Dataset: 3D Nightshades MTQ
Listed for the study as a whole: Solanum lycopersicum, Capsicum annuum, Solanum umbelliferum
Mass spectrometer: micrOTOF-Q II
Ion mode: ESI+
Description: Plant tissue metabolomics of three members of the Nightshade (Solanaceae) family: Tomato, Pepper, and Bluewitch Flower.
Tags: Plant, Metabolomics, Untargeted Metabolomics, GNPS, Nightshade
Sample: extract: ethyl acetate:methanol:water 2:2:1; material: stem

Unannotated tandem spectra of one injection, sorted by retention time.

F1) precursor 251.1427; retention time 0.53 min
89.038(0.06), 107.049(0.03), 117.034(0.28), 118.037(0.04), 135.045(0.70), 136.047(0.05),
145.029(0.34), 146.033(0.02), 163.041(1.00), 164.043(0.12)

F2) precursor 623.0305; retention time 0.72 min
331.958(0.15), 393.973(0.20), 413.977(0.14), 415.974(0.15), 455.984(0.19), 475.991(0.18),
477.987(0.40), 540.007(1.00), 558.019(0.21), 623.031(0.88)

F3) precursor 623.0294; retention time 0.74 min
289.947(0.18), 331.954(0.27), 393.970(0.30), 415.972(0.17), 455.986(0.28), 475.992(0.25),
477.989(0.36), 540.004(1.00), 558.017(0.27), 623.031(0.87)

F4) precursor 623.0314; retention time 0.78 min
331.955(0.25), 351.961(0.15), 393.972(0.21), 413.974(0.15), 455.988(0.19), 475.995(0.16),
477.989(0.32), 540.007(1.00), 558.016(0.35), 623.032(0.85)

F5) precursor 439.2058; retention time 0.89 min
114.102(0.25), 147.044(1.00), 218.116(0.18), 235.149(0.13), 260.141(0.27), 277.167(0.61),
278.164(0.27), 302.154(0.11), 403.193(0.11), 439.210(0.63)

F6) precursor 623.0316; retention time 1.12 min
287.948(0.12), 289.946(0.12), 331.957(0.18), 393.974(0.25), 455.989(0.18), 475.998(0.24),
477.989(0.41), 540.006(1.00), 558.017(0.28), 623.034(0.60)

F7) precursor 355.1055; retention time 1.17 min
117.034(0.22), 118.036(0.08), 135.045(0.23), 145.028(0.31), 146.033(0.08), 163.041(1.00),
164.037(0.09), 177.060(0.11), 271.110(0.08), 275.099(0.06)

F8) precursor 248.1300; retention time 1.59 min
91.054(0.40), 92.057(0.05), 93.069(0.43), 94.072(0.03), 110.097(0.37), 111.048(0.04),
121.029(0.90), 122.030(0.06), 124.083(0.05), 248.130(1.00)

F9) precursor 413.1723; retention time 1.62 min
286.097(0.04), 410.194(0.06), 411.199(1.00)

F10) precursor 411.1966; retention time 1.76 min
203.053(0.01), 255.184(0.01), 266.113(0.01), 309.144(0.01), 325.142(0.02), 350.188(0.03),
407.195(0.02), 408.191(0.06), 409.184(0.15), 411.200(1.00)

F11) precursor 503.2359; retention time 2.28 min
109.099(0.32), 137.061(1.00), 175.077(0.44), 193.156(0.37), 211.170(0.27), 251.111(0.29),
279.105(0.53), 291.104(0.55), 292.108(0.24), 311.132(0.53)

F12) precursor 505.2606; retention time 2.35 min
137.059(1.00), 161.060(0.26), 175.083(0.38), 251.110(0.29), 279.102(0.48), 280.107(0.28),
291.101(0.82), 292.110(0.31), 311.131(0.44), 323.131(0.20)

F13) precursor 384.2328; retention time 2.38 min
164.973(0.30), 221.113(0.30), 223.132(0.40), 287.050(1.00), 302.178(0.34), 309.783(0.30),
315.169(0.31), 359.172(0.34), 381.198(0.44), 381.694(0.50)

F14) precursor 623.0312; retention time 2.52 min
287.956(0.15), 351.960(0.16), 393.973(0.24), 455.989(0.21), 475.992(0.25), 477.988(0.36),
540.006(1.00), 541.001(0.17), 558.016(0.30), 623.032(0.99)

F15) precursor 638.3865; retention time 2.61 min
124.113(1.00), 125.115(0.12), 142.123(0.48), 238.147(0.10), 458.326(0.21), 460.341(0.16),
468.256(0.08), 476.336(0.09), 636.303(0.14), 638.388(0.33)

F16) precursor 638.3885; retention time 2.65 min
124.112(0.85), 125.115(0.13), 142.123(0.49), 238.145(0.31), 440.317(0.16), 458.328(0.37),
459.326(0.17), 460.341(0.46), 476.320(0.14), 638.386(1.00)

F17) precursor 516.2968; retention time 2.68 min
102.063(0.16), 124.080(0.12), 131.070(0.09), 133.093(0.21), 163.038(0.09), 221.148(0.09),
271.063(1.00), 272.169(0.10), 303.117(0.10), 513.266(0.10)

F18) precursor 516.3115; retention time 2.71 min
137.097(0.11), 204.064(0.08), 238.068(0.06), 271.061(1.00), 293.171(0.06), 309.129(0.07),
360.088(0.05), 369.659(0.05), 455.207(0.05), 513.228(0.06)

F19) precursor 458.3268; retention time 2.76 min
96.078(0.04), 124.112(0.16), 125.113(0.02), 133.091(0.02), 142.122(0.17), 237.135(0.02),
238.144(0.05), 239.152(0.03), 393.213(0.02), 458.326(1.00)

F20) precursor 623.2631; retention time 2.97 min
287.056(0.86), 288.063(0.18), 289.053(0.30), 357.203(0.18), 393.975(0.26), 455.988(0.19),
475.990(0.31), 477.990(0.33), 540.006(1.00), 558.017(0.27)

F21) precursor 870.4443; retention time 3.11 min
124.111(0.45), 142.125(0.12), 238.143(0.16), 367.126(0.11), 385.183(0.10), 442.328(1.00),
443.333(0.19), 444.340(0.38), 460.345(0.27), 870.446(0.22)

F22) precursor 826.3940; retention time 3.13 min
124.113(1.00), 199.077(0.18), 263.100(0.21), 291.103(0.26), 323.126(0.40), 468.259(0.56),
469.260(0.17), 808.397(0.31), 809.387(0.26), 826.393(0.17)

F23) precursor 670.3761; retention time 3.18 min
113.062(0.71), 277.180(0.22), 287.054(0.21), 303.047(0.20), 345.246(0.53), 406.330(0.20),
626.391(1.00), 627.382(0.42), 628.401(0.19), 670.378(0.78)

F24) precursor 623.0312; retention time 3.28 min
331.955(0.20), 393.971(0.31), 413.974(0.19), 415.978(0.27), 455.992(0.23), 475.995(0.20),
477.993(0.45), 540.006(1.00), 558.015(0.42), 623.030(0.94)

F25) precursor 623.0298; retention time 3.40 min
289.944(0.15), 331.955(0.27), 351.959(0.16), 393.972(0.23), 455.988(0.21), 475.992(0.24),
477.988(0.34), 540.005(1.00), 558.016(0.34), 623.030(0.97)

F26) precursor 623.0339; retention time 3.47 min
351.959(0.17), 393.970(0.49), 413.977(0.16), 415.976(0.16), 455.989(0.24), 475.998(0.23),
477.988(0.36), 540.004(1.00), 558.016(0.33), 623.033(0.73)

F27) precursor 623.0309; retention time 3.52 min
269.938(0.15), 351.963(0.15), 393.971(0.30), 413.975(0.18), 455.985(0.17), 475.994(0.28),
477.987(0.50), 540.004(1.00), 558.015(0.42), 623.031(0.99)

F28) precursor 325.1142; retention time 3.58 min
89.035(0.06), 117.033(0.46), 118.038(0.10), 135.057(0.05), 145.029(1.00), 146.030(0.41),
149.061(0.41), 177.058(0.61), 179.058(0.06), 231.073(0.08)

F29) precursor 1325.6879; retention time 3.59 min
177.056(0.96), 187.145(0.59), 281.190(0.70), 297.188(0.65), 299.202(0.79), 303.054(0.64),
305.104(1.00), 323.116(0.59), 427.248(0.57), 445.257(0.83)

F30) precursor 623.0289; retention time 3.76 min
290.928(0.17), 393.973(0.22), 413.974(0.23), 415.972(0.17), 455.988(0.27), 475.995(0.25),
477.990(0.44), 540.004(1.00), 558.014(0.41), 623.029(0.99)

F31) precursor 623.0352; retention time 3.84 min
331.953(0.22), 393.969(0.23), 415.973(0.20), 455.986(0.20), 475.998(0.16), 477.987(0.38),
540.005(1.00), 541.000(0.17), 558.016(0.46), 623.034(0.74)

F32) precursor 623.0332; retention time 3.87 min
269.934(0.14), 331.956(0.20), 393.973(0.22), 413.977(0.17), 455.993(0.17), 475.990(0.22),
477.985(0.34), 540.005(1.00), 558.015(0.26), 623.030(0.83)

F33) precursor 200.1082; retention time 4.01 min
106.063(0.16), 107.076(0.06), 108.047(0.15), 109.053(1.00), 110.053(0.02), 153.065(0.04),
167.073(0.03), 185.085(0.04), 200.109(0.08)

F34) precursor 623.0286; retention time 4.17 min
331.955(0.16), 393.973(0.33), 413.977(0.19), 415.968(0.17), 455.987(0.22), 475.994(0.25),
477.988(0.46), 540.005(0.95), 558.016(0.46), 623.031(1.00)

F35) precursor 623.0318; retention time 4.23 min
331.957(0.21), 393.970(0.21), 413.976(0.16), 415.973(0.15), 455.989(0.24), 475.995(0.20),
477.990(0.30), 540.008(0.91), 558.016(0.27), 623.034(1.00)

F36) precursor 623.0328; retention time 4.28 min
331.960(0.17), 393.971(0.39), 413.975(0.20), 415.974(0.15), 455.984(0.21), 475.995(0.20),
477.988(0.45), 540.005(1.00), 558.019(0.36), 623.033(0.84)

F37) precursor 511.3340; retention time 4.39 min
136.077(0.04), 189.155(0.02), 247.162(0.04), 268.144(0.03), 309.356(0.04), 319.088(0.02),
327.256(0.03), 467.349(0.15), 468.351(0.07), 511.340(1.00)

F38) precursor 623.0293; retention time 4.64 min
289.945(0.18), 393.975(0.19), 413.975(0.14), 455.990(0.15), 475.995(0.16), 477.987(0.39),
540.005(1.00), 541.006(0.13), 558.016(0.28), 623.031(0.84)

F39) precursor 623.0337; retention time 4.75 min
331.957(0.15), 393.974(0.20), 415.971(0.21), 455.990(0.23), 475.994(0.29), 477.991(0.34),
540.006(1.00), 541.010(0.15), 558.017(0.34), 623.033(0.90)

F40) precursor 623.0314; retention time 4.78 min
290.929(0.13), 393.977(0.21), 413.981(0.16), 455.990(0.16), 475.992(0.28), 477.992(0.36),
540.005(1.00), 541.004(0.18), 558.015(0.25), 623.033(0.90)

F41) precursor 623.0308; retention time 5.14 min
289.946(0.11), 331.965(0.11), 393.971(0.32), 413.976(0.16), 455.990(0.18), 475.999(0.23),
477.987(0.30), 540.006(1.00), 558.020(0.29), 623.034(0.70)

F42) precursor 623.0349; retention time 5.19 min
289.947(0.14), 331.959(0.14), 393.973(0.25), 415.975(0.14), 455.987(0.15), 477.988(0.41),
540.003(1.00), 541.007(0.17), 558.017(0.29), 623.030(0.69)

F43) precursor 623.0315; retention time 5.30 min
290.932(0.16), 331.959(0.20), 351.962(0.20), 393.968(0.25), 455.990(0.22), 475.996(0.24),
477.992(0.45), 540.007(1.00), 558.014(0.37), 623.036(0.76)

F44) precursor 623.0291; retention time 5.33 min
351.962(0.15), 393.970(0.27), 413.976(0.25), 415.970(0.21), 455.984(0.26), 475.994(0.16),
477.986(0.32), 540.006(0.89), 558.015(0.30), 623.030(1.00)

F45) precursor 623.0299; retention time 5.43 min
289.948(0.15), 290.931(0.19), 331.960(0.26), 393.973(0.33), 455.991(0.22), 475.995(0.27),
477.994(0.39), 540.006(1.00), 558.020(0.27), 623.033(0.79)

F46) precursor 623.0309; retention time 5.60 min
269.949(0.16), 393.974(0.29), 413.977(0.22), 455.992(0.19), 475.997(0.28), 477.989(0.55),
540.006(0.98), 541.008(0.24), 558.018(0.30), 623.031(1.00)

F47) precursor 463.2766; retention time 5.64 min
168.075(0.03), 229.105(0.04), 306.147(0.03), 460.293(0.07), 461.293(0.04), 463.281(1.00)

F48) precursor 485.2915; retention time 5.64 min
441.261(0.04), 482.272(0.07), 483.150(0.03), 485.290(1.00)

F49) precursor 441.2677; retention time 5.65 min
107.082(0.04), 416.242(0.05), 438.252(0.11), 438.759(0.04), 439.321(0.04), 441.269(1.00)

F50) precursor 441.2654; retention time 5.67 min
147.067(0.03), 399.196(0.05), 438.753(0.03), 439.281(0.03), 441.266(1.00)

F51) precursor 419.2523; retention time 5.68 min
125.094(0.13), 127.033(0.14), 152.172(0.13), 173.095(0.14), 177.090(0.28), 196.101(0.13),
211.144(0.15), 329.196(0.16), 416.245(0.29), 419.251(1.00)

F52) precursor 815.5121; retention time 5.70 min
271.150(0.04), 463.252(0.02), 727.459(0.02), 815.514(1.00)

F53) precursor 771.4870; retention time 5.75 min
271.026(0.05), 287.178(0.05), 771.490(1.00)

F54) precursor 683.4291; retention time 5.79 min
263.248(0.04), 575.494(0.13), 683.433(1.00)

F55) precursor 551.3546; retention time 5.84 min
173.086(0.03), 204.978(0.04), 377.284(0.03), 551.353(1.00)

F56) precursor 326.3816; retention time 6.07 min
184.210(0.02), 186.223(0.14), 187.232(0.03), 326.380(1.00)

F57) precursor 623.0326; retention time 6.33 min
331.951(0.20), 393.971(0.30), 415.972(0.25), 455.988(0.26), 475.995(0.23), 477.994(0.35),
540.008(1.00), 541.003(0.20), 558.012(0.39), 623.030(0.91)

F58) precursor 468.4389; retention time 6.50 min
102.094(0.07), 311.296(0.46), 312.293(0.09), 328.321(0.19), 329.326(0.05), 368.353(1.00),
369.356(0.28), 370.357(0.03), 394.364(0.03), 468.437(0.56)

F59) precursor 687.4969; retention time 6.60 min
95.086(0.08), 261.217(0.05), 263.240(0.06), 313.277(0.22), 317.221(0.05), 337.271(0.05),
363.183(0.05), 575.502(1.00), 576.502(0.25), 577.527(0.09)

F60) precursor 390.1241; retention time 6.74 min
177.091(0.51), 194.069(0.05), 207.100(0.09), 305.117(0.12), 306.134(0.06), 317.119(0.09),
334.134(0.07), 362.125(0.08), 363.050(0.06), 390.121(1.00)
